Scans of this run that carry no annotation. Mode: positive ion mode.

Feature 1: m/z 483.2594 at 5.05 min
m_z = [483.259,481.342,481.303,481.256,481.204,466.138,445.135,424.248,423.242,409.156,405.163,391.165,384.130,363.205,277.215,261.160,233.177,232.043,199.150,197.096,171.143,149.109,135.112,121.066,117.093,96.090,91.054,89.059];
intensity = [999,84,81,103,174,92,68,98,100,133,76,73,95,174,68,68,76,68,111,73,73,100,79,73,76,65,100,87];

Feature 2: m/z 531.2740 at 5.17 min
m_z = [531.274,415.217,397.200,264.127,263.128,199.109,135.080,134.067,133.066,120.088,119.086,118.085,115.055];
intensity = [139,29,68,25,129,21,39,24,139,80,999,145,23];

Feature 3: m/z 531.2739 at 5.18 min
m_z = [495.578,411.174,397.207,309.168,307.119,263.239,263.129,244.107,235.152,157.104,145.106,135.080,133.066,121.103,120.089,119.086,118.086,117.067,95.051,85.100];
intensity = [23,30,26,21,34,20,135,21,35,34,65,85,140,25,71,999,268,40,27,22];

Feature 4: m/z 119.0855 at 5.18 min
m_z = [119.087,76.935];
intensity = [999,84];

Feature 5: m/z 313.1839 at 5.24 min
m_z = [311.188,311.072,293.251,281.894,280.269,257.213,234.228,230.125,223.085,219.116,199.026,195.042,185.033,177.020,171.013,169.032,159.013,155.103,153.040,151.153,125.964,123.121,119.090,111.118,105.062,92.054,91.053,85.102];
intensity = [350,683,766,400,400,333,400,583,400,383,500,566,300,433,416,300,333,583,616,533,600,633,433,550,450,333,999,933];

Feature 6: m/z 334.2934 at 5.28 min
m_z = [334.295,332.204,320.194,317.288,297.258,287.282,286.268,281.857,275.165,242.246,237.148,230.078,228.231,227.197,211.240,193.199,169.126,167.102,166.110,144.090,132.098,127.148,122.105,104.069,100.075,88.073,86.058,83.085];
intensity = [999,27,25,33,28,34,239,46,30,435,55,36,24,68,37,36,42,24,33,34,31,37,45,47,43,42,46,43];

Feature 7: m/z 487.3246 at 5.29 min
m_z = [487.324,485.283,484.261,462.203,445.280,444.149,437.194,428.247,427.239,419.185,409.231,403.119,395.226,366.228,356.107,291.127,253.098,247.167,243.169,225.937,201.129,195.133,185.131,169.107,157.103,144.092,135.106,95.086];
intensity = [999,71,85,65,138,69,75,136,69,105,97,130,168,59,67,75,59,168,160,67,63,59,61,79,73,67,63,103];

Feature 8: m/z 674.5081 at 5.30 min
m_z = [674.501,671.387,657.492,473.190,451.220,437.256,407.294,367.147,359.143,358.149,357.154,349.181,324.071,297.169,265.135,241.101,233.165,202.129,199.144,197.154,165.153,143.086,117.090,107.088,97.105,97.064,89.060,87.042];
intensity = [999,196,307,175,120,149,149,124,256,316,376,239,137,120,115,141,162,124,145,120,192,120,269,115,115,124,269,120];

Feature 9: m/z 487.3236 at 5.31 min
m_z = [487.325,485.295,484.252,449.206,445.276,444.147,437.193,426.138,421.133,419.180,403.118,395.222,353.238,309.160,284.004,277.007,247.163,241.087,229.158,227.174,215.174,205.124,186.010,181.078,175.154,125.132,109.101,100.089];
intensity = [999,63,89,63,123,168,67,186,137,210,71,101,71,111,65,131,83,71,111,65,65,85,65,67,67,77,99,79];

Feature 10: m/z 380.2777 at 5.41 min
m_z = [380.275,378.320,370.261,300.196,266.280,219.031,182.162,158.063,151.020,147.081,105.100,90.061];
intensity = [999,53,58,48,68,60,63,48,78,45,93,83];

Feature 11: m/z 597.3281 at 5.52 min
m_z = [597.321,595.775,595.270,538.301,537.280,535.258,528.853,522.194,519.380,518.373,517.371,515.416,514.398,513.425,478.289,475.228,415.218,330.747,322.184,221.139,211.138,190.152,171.201,165.099,163.077,121.065,119.073,109.100];
intensity = [47,43,309,31,27,103,32,27,83,379,999,51,59,27,48,79,46,40,30,34,28,27,26,39,26,27,30,43];

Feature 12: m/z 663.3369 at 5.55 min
m_z = [663.333,661.391,607.324,585.363,583.439,583.305,563.407,562.407,543.390,389.270,371.187,371.156,349.194,346.712,331.178,287.205,263.158,248.762,199.047,170.064,155.090,133.090,129.071,124.083,111.042,107.071,105.071,89.062];
intensity = [999,36,37,38,83,38,44,33,91,31,33,33,40,37,34,39,35,40,31,34,34,33,31,32,35,40,59,89];

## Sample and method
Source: Homo sapiens
Acquired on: maXis
Study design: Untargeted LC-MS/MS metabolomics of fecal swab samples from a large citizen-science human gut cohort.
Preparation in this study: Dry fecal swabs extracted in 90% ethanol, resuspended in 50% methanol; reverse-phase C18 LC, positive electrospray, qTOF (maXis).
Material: feces
Clinical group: healthy
Extract: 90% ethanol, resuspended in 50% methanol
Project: AmericanGut3K dataset
MassIVE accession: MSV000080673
